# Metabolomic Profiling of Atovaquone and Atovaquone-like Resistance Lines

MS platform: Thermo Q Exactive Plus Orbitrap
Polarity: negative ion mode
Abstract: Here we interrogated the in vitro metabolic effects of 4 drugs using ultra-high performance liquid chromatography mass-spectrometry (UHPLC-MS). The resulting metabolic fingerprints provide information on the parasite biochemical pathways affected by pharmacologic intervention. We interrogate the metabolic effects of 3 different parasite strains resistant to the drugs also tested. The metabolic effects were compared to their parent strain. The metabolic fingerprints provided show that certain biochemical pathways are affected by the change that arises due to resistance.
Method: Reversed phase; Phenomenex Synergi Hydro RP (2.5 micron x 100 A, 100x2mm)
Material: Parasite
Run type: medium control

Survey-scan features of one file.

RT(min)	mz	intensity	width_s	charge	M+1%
0.27	87.045	2.7e6	6	-	-
0.37	87.045	3.0e6	8	-	-
0.64	151.061	1.3e6	51	1	6
0.76	201.025	9.0e6	5	1	10
0.76	217.003	7.6e6	5	1	7
0.76	359.015	2.0e6	4	1	15
0.76	374.992	7.9e5	4	1	12
0.77	343.037	3.2e6	4	1	33
0.80	283.028	3.5e6	8	1	4
0.80	299.006	1.6e6	5	1	9
0.81	365.031	2.2e6	14	1	13
0.81	381.009	8.6e5	6	1	10
0.82	447.035	2.1e6	22	1	17
0.87	87.045	3.9e6	40	-	-
0.87	173.104	1.9e6	20	1	7
1.15	797.041	2.3e6	19	1	18
1.25	731.012	1.0e6	17	1	22
1.26	551.032	1.4e7	17	1	14
1.26	633.035	8.2e6	17	1	18
1.26	715.038	5.4e6	17	1	19
1.26	403.000	3.6e6	13	1	10
1.26	320.997	3.4e6	6	1	9
1.26	485.003	2.7e6	14	1	17
1.26	567.006	2.3e6	14	1	16
1.26	649.009	1.8e6	14	1	19
1.26	131.082	6.6e5	2	-	-
1.27	305.023	5.5e7	6	1	9
1.27	223.020	4.4e7	7	1	7
1.27	387.026	3.8e7	6	1	11
1.27	469.029	2.3e7	16	1	12
1.27	156.991	2.2e6	7	1	6
1.27	447.034	2.2e6	5	1	15
1.27	201.025	1.9e6	5	1	6
1.27	747.126	9.8e5	5	1	21
1.27	238.994	9.2e5	6	1	6
1.27	127.001	6.6e5	21	-	-
1.28	141.017	2.0e8	6	1	5
1.28	173.104	1.5e7	6	1	7
1.28	255.107	1.0e7	5	1	9
1.28	239.077	5.8e6	7	1	10
1.28	186.038	4.8e6	6	1	6
1.28	337.110	4.2e6	5	1	10
1.28	154.062	3.4e6	5	1	7
1.28	419.113	2.8e6	5	1	13
1.28	283.028	2.8e6	5	1	6
1.28	236.065	2.4e6	5	1	9
1.28	179.056	2.4e6	7	1	8
1.28	365.031	2.1e6	5	1	12
1.28	501.116	2.0e6	5	1	13
1.28	299.006	1.7e6	5	1	8
1.28	381.009	1.6e6	5	1	9
1.28	583.119	1.5e6	5	1	24
1.28	463.012	1.4e6	5	1	14
1.28	169.048	1.4e6	6	1	7
1.28	665.123	1.3e6	4	1	19
1.28	545.015	8.9e5	5	1	15
1.28	165.078	8.8e5	5	-	-
1.28	637.080	8.5e5	6	1	19
1.28	627.018	6.6e5	5	1	19
1.29	227.065	1.2e7	7	1	9
1.29	200.054	8.9e6	6	1	7
1.29	213.049	3.6e6	7	1	7
1.29	217.003	1.8e6	6	1	8
1.29	473.074	1.7e6	6	1	13
1.29	555.077	1.2e6	6	1	19
1.29	268.041	9.3e5	6	1	7
1.29	350.044	7.3e5	7	1	15
1.29	377.055	7.1e5	7	1	16
1.29	156.028	6.6e5	7	-	-
1.29	719.083	6.5e5	6	1	24
1.30	309.068	3.9e6	7	1	10
1.30	391.071	3.3e6	7	1	11
1.30	212.054	2.3e6	7	1	10
1.30	282.057	2.0e6	6	1	11
1.30	364.060	1.4e6	6	1	12
1.30	104.035	1.4e6	8	1	3
1.30	295.052	1.0e6	7	1	7
1.30	446.063	9.3e5	6	1	12
1.31	118.051	3.6e6	8	1	4
1.32	130.051	4.3e6	8	1	6
1.32	131.046	2.5e6	12	-	-
1.32	294.057	8.2e5	7	-	-
1.33	246.041	1.1e6	8	1	9
1.35	145.062	1.6e7	10	1	6
1.35	164.039	2.3e6	8	1	5
1.36	115.059	1.3e6	8	-	-
1.36	239.016	1.3e6	15	1	6
1.37	114.056	2.2e7	8	1	0
1.37	196.059	1.3e7	8	1	7
1.37	278.062	3.8e6	8	1	10
1.37	360.065	3.3e6	8	1	11
1.37	442.068	2.1e6	8	1	13
1.37	524.071	1.2e6	8	1	15
1.37	282.107	9.2e5	6	1	11
1.37	606.074	7.7e5	8	1	17
1.37	255.096	7.3e5	6	1	11
1.38	251.101	1.0e6	6	1	14
1.53	196.061	2.1e6	5	1	11
1.53	444.084	1.6e6	4	1	11
1.53	526.087	6.6e5	4	1	20
1.54	280.078	3.9e6	11	1	10
1.54	362.081	2.8e6	11	1	11
1.55	419.139	2.0e6	8	1	15
1.55	501.141	9.9e5	9	1	17
1.56	198.074	2.2e7	9	1	8
1.56	558.199	8.6e5	6	1	20
1.57	337.136	3.9e6	6	1	15
1.57	476.196	2.2e6	5	1	16
1.57	284.122	1.3e6	7	1	12
1.57	296.135	8.5e5	6	1	12
1.57	243.096	6.5e5	7	1	10
1.58	116.072	1.3e8	6	1	5
1.58	255.132	2.7e7	5	1	11
1.58	394.193	3.3e6	5	1	17
1.58	533.254	1.3e6	4	1	23
1.58	233.150	9.5e5	5	1	11
1.58	615.257	7.8e5	5	1	29
1.62	180.088	1.1e6	80	-	-
1.63	158.046	1.3e6	6	1	6
1.72	387.026	2.6e6	13	-	-
1.73	469.029	1.1e6	12	-	-
1.76	305.023	5.2e6	14	-	-
1.77	223.020	7.7e6	16	-	-
1.77	151.061	1.2e6	34	1	6
1.81	250.031	7.7e5	9	1	9
1.81	228.049	7.7e5	9	1	8
1.83	146.046	6.8e6	18	1	5
1.86	394.053	9.5e5	4	1	10
1.87	312.050	1.9e6	14	1	12
1.88	230.046	9.5e6	12	1	7
1.88	401.080	1.3e6	11	1	13
1.88	337.140	7.9e5	11	1	17
1.89	317.079	9.1e5	8	1	12
1.91	148.044	1.1e8	7	1	5
1.91	168.066	2.5e7	11	1	9
1.91	490.109	2.5e6	6	1	16
1.91	150.055	1.3e6	11	-	-
1.91	149.043	7.9e5	7	-	-
1.92	319.076	1.5e7	6	1	10
1.92	297.094	5.9e6	5	1	11
1.92	317.117	5.1e6	5	1	14
1.92	661.142	8.1e5	5	1	27
1.96	132.030	1.5e6	12	1	4
2.00	151.061	1.4e6	10	-	-
2.01	394.053	8.6e5	8	1	11
2.12	223.020	5.1e6	17	-	-
2.12	305.023	2.8e6	13	1	9
2.12	387.026	1.2e6	11	1	11
2.12	217.003	9.2e5	19	1	7
2.14	95.025	1.9e6	10	1	4
2.22	157.062	3.3e6	4	1	7
2.22	239.065	1.1e6	4	1	8
2.27	181.009	1.2e6	9	1	4
2.32	294.093	7.9e5	4	1	12
2.33	212.090	5.5e6	5	1	9
2.33	214.069	6.4e5	5	1	9
2.34	170.080	9.6e5	6	-	-
2.35	365.167	1.2e6	11	1	14
2.36	396.225	1.1e6	5	1	23
2.38	130.102	1.9e6	3	1	8
2.39	131.084	1.2e6	4	1	7
2.40	283.164	2.3e7	10	1	15
2.40	576.282	6.4e5	9	1	34
2.41	130.087	6.2e8	9	1	6
2.41	261.182	1.8e7	7	1	15
2.41	436.240	3.4e6	10	1	19
2.41	226.075	2.3e6	10	1	9
2.41	589.316	7.8e5	10	1	24
2.45	130.102	2.1e6	6	-	-
2.45	130.071	8.0e5	8	-	-
2.48	130.073	9.8e5	2	-	-
2.51	141.017	4.1e6	5	1	4
2.51	321.104	1.3e6	5	1	10
2.52	168.028	7.3e5	3	-	-
2.53	359.045	6.6e5	5	-	-
2.54	315.081	5.3e6	5	1	11
2.54	337.063	1.8e6	5	1	10
2.55	146.046	1.3e8	9	1	5
2.55	299.122	3.8e6	6	1	12
2.55	128.035	3.5e6	9	1	4
2.55	293.099	6.4e5	5	1	13
2.58	130.097	1.0e6	10	-	-
2.59	130.102	2.1e6	3	1	4
2.59	130.072	1.9e6	3	1	3
2.59	102.056	1.2e6	9	1	5
2.59	371.083	7.8e5	5	1	16
2.59	130.060	7.1e5	3	-	-
2.60	261.182	1.9e7	6	1	13
2.60	333.143	3.3e6	5	1	16
2.60	130.068	6.4e5	4	-	-
2.61	130.102	1.7e6	2	-	-
2.61	131.084	1.5e6	8	-	-
2.61	130.075	1.5e6	3	1	5
2.61	130.099	9.2e5	4	-	-
2.63	114.934	7.2e5	21	-	-
2.63	279.991	6.8e5	8	1	11
2.64	311.161	1.4e7	7	1	17
2.64	163.040	7.7e5	4	-	-
2.65	130.073	8.2e5	7	-	-
2.66	88.040	1.7e6	7	-	-
